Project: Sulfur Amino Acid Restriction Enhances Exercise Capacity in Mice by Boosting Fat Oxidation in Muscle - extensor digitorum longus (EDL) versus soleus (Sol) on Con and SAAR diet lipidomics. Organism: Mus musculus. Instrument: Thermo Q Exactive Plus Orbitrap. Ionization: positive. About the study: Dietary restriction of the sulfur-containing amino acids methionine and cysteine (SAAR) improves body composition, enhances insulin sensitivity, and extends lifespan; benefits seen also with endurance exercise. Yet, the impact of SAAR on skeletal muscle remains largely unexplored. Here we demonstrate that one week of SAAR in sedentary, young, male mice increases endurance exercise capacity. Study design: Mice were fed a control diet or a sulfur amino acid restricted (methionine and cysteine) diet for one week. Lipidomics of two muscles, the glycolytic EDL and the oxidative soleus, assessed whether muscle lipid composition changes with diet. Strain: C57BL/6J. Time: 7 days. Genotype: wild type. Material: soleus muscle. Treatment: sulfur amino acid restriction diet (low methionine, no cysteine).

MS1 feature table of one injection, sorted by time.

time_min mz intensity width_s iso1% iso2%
17.59 819.737 4.7e5 73 - -
17.59 728.640 3.7e5 7 - -
17.59 647.558 3.5e5 7 - -
17.59 698.628 3.0e5 8 - -
17.62 648.607 2.2e6 10 53 -
17.62 858.717 1.3e6 20 57 -
17.62 824.654 8.7e5 11 62 -
17.62 812.733 7.9e5 22 55 -
17.62 953.762 5.0e5 35 - -
17.62 978.775 4.3e5 31 - -
17.62 866.744 3.7e5 10 63 -
17.62 684.555 3.1e5 11 - -
17.62 651.684 3.1e5 24 - -
17.64 834.717 1.9e6 36 63 -
17.64 974.837 9.8e5 15 62 -
17.64 668.618 7.9e5 15 - -
17.64 580.602 7.0e5 38 43 -
17.64 609.582 3.9e5 8 - -
17.66 549.487 1.3e6 13 48 -
17.66 986.837 1.2e6 17 67 -
17.66 954.774 9.0e5 38 - -
17.66 258.279 5.3e5 186 - -
17.66 791.499 4.5e5 10 - -
17.66 411.346 4.2e5 22 - -
17.66 494.529 3.4e5 7 - -
17.69 710.628 3.2e6 7 63 -
17.69 909.714 2.4e6 15 61 -
17.69 687.552 1.9e6 11 47 -
17.69 821.721 6.6e5 14 59 -
17.69 867.705 6.6e5 15 64 -
17.69 876.764 6.5e5 27 61 -
17.69 699.603 5.2e5 119 - -
17.71 759.671 2.5e6 161 50 13
17.71 409.330 2.3e6 11 23 -
17.71 854.745 2.1e6 13 - -
17.71 383.315 1.5e6 14 29 -
17.71 754.655 1.2e6 8 45 -
17.71 724.644 8.3e5 8 50 -
17.71 723.623 7.7e5 10 - -
17.71 747.623 5.7e5 10 - -
17.71 652.660 5.3e5 13 - -
17.71 570.443 5.1e5 7 - -
17.71 908.825 3.9e5 18 - -
17.71 257.226 3.5e5 38 - -
17.71 792.670 3.2e5 6 - -
17.71 810.681 3.1e5 8 - -
17.73 756.612 1.7e6 10 45 -
17.73 577.518 1.4e6 10 39 -
17.73 892.759 1.0e6 14 62 -
17.73 952.759 7.8e5 35 - -
17.73 288.289 6.5e5 213 - -
17.73 954.810 3.2e5 15 83 -
17.73 932.825 3.1e5 22 - -
17.73 770.627 3.1e5 7 - -
17.76 793.610 5.1e5 11 48 -
17.76 547.472 4.9e5 15 - -
17.76 591.395 4.2e5 6 - -
17.76 468.382 4.1e5 7 - -
17.76 437.362 3.5e5 14 - -
17.78 935.730 2.9e6 13 63 -
17.78 884.733 2.2e6 15 69 -
17.78 529.461 2.1e6 10 41 -
17.78 958.806 1.1e6 14 71 -
17.78 902.779 4.6e5 21 79 -
17.78 826.670 3.7e5 6 - -
17.78 473.398 3.0e5 6 - -
17.80 814.669 1.0e6 10 68 -
17.80 664.659 8.4e5 11 - -
17.80 863.537 7.8e5 10 47 -
17.80 577.591 7.7e5 22 47 -
17.80 594.618 7.5e5 27 43 -
17.80 786.413 5.4e5 10 - -
17.80 810.493 3.7e5 13 - -
17.80 919.736 3.3e5 11 - -
17.83 736.644 2.2e6 8 49 -
17.83 918.775 1.4e6 13 59 -
17.83 713.567 1.4e6 10 43 -
17.83 575.503 1.1e6 22 48 -
17.83 847.737 8.0e5 15 48 -
17.83 852.728 7.9e5 20 - -
17.83 780.671 6.4e5 13 59 -
17.83 300.231 6.4e5 17 - -
17.83 435.346 5.9e5 10 - -
17.83 699.595 5.4e5 8 - -
17.83 749.547 5.1e5 8 - -
17.83 749.639 5.0e5 10 - -
17.83 750.659 4.5e5 11 - -
17.83 773.640 4.4e5 10 - -
17.83 782.628 4.1e5 8 - -
17.83 930.956 3.1e5 10 83 -
17.85 670.597 2.1e6 10 43 -
17.85 786.651 1.1e6 10 59 -
17.85 699.547 7.9e5 8 54 -
17.85 800.669 6.8e5 10 62 -
17.85 423.455 3.8e5 13 - -
17.85 860.878 3.6e5 11 - -
17.87 885.714 8.8e5 14 - -
17.87 893.721 7.3e5 21 59 -
17.87 828.650 4.2e5 22 - -
17.87 980.826 4.0e5 11 62 -
17.87 979.778 3.2e5 31 - -
17.90 910.748 2.9e6 14 56 -
17.90 900.741 1.1e6 11 58 -
17.90 758.629 1.0e6 18 61 -
17.90 829.727 8.0e5 17 52 -
17.90 950.837 4.7e5 11 49 -
17.90 844.709 4.4e5 21 - -
17.90 573.487 4.0e5 18 - -
17.92 601.518 4.6e5 47 - -
17.92 873.753 3.8e5 14 - -
17.92 852.764 3.0e5 24 - -
17.94 804.706 3.1e6 8 53 14
17.94 602.493 2.7e6 17 42 13
17.94 588.477 1.8e6 11 59 -
17.94 956.790 1.1e6 24 63 -
17.94 816.705 1.0e6 10 65 -
17.94 818.718 9.3e5 7 53 -
17.94 762.660 8.6e5 7 47 -
17.94 962.837 8.4e5 18 66 -
17.94 739.584 4.6e5 8 54 -
17.94 314.247 4.4e5 22 - -
17.94 936.814 3.4e5 25 - -
17.94 628.587 3.0e5 6 - -
17.97 878.744 2.5e6 14 - -
17.97 911.730 2.1e6 13 68 -
17.97 271.241 1.8e6 38 23 -
17.97 988.853 1.4e6 14 61 -
17.97 976.853 8.5e5 13 72 -
17.97 843.706 7.3e5 14 - -
17.97 930.810 6.3e5 21 70 -
17.97 522.560 6.0e5 7 - -
17.97 948.822 4.2e5 11 - -
17.97 255.210 3.7e5 21 - -
17.97 584.503 3.4e5 6 - -
17.99 746.628 1.2e6 11 51 -
17.99 437.471 4.3e5 14 - -
17.99 944.791 3.2e5 24 - -
18.01 878.779 7.4e5 22 51 -
18.01 962.677 6.7e5 8 54 -
18.01 636.664 6.6e5 15 47 28
18.01 790.836 6.4e5 10 64 -
18.01 955.778 5.7e5 43 - -
18.01 894.774 4.5e5 18 57 -
18.01 512.503 4.0e5 8 - -
18.01 273.257 3.3e5 22 - -
18.04 855.743 1.6e6 20 53 -
18.04 626.571 9.5e5 10 45 -
18.04 527.482 8.8e5 11 43 -
18.04 976.693 4.2e5 7 - -
18.04 615.497 3.3e5 33 - -
18.06 960.821 1.4e6 14 76 -
18.06 869.721 1.2e6 20 60 -
18.06 570.545 7.5e5 7 - -
18.06 553.519 4.4e5 7 - -
18.06 705.601 3.9e5 7 - -
18.08 937.745 2.1e6 14 66 -
18.08 583.425 1.5e6 10 41 -
18.08 842.665 1.1e6 10 68 -
18.08 613.447 6.9e5 22 44 -
18.08 823.738 3.9e5 11 59 -
18.08 611.597 3.6e5 6 - -
18.11 768.708 1.3e6 10 56 -
18.11 740.676 1.2e6 8 47 -
18.11 956.826 1.1e6 17 65 -
18.11 551.503 8.5e5 14 - -
18.11 904.795 7.4e5 22 66 -
18.11 529.461 5.3e5 10 - -
18.11 793.610 4.6e5 19 - -
18.11 670.632 4.1e5 32 - -
18.11 689.568 4.0e5 8 - -
18.13 584.561 2.6e6 8 38 -
18.13 883.779 1.7e6 13 30 -
18.13 591.607 5.1e5 32 37 -
18.15 920.791 8.5e5 15 68 -
18.15 968.827 5.7e5 14 74 -
18.15 936.858 4.7e5 10 65 -
18.15 983.846 4.3e5 15 - -
18.15 637.612 3.8e5 7 - -
18.15 980.790 3.8e5 31 - -
18.17 738.660 2.1e6 6 62 -
18.17 748.644 1.9e6 19 47 18
18.17 577.518 1.8e6 10 37 -
18.17 958.806 1.6e6 14 62 -
18.17 715.583 1.3e6 10 43 -
18.17 411.346 1.1e6 13 26 -
18.17 849.753 1.1e6 10 48 -
18.17 948.857 9.7e5 10 64 -
18.17 782.685 7.7e5 7 - -
18.17 784.644 6.9e5 11 55 -
18.17 854.743 5.4e5 8 - -
18.17 888.708 4.5e5 17 71 -
18.17 751.654 4.2e5 6 - -
18.17 819.530 3.1e5 8 - -
18.20 895.737 1.4e6 14 55 -
18.20 437.362 9.5e5 10 36 -
18.20 608.633 7.1e5 31 38 -
18.20 906.810 6.6e5 26 - -
18.20 678.711 6.3e5 52 53 -
18.20 479.319 4.2e5 187 - -
18.20 738.744 3.1e5 21 - -
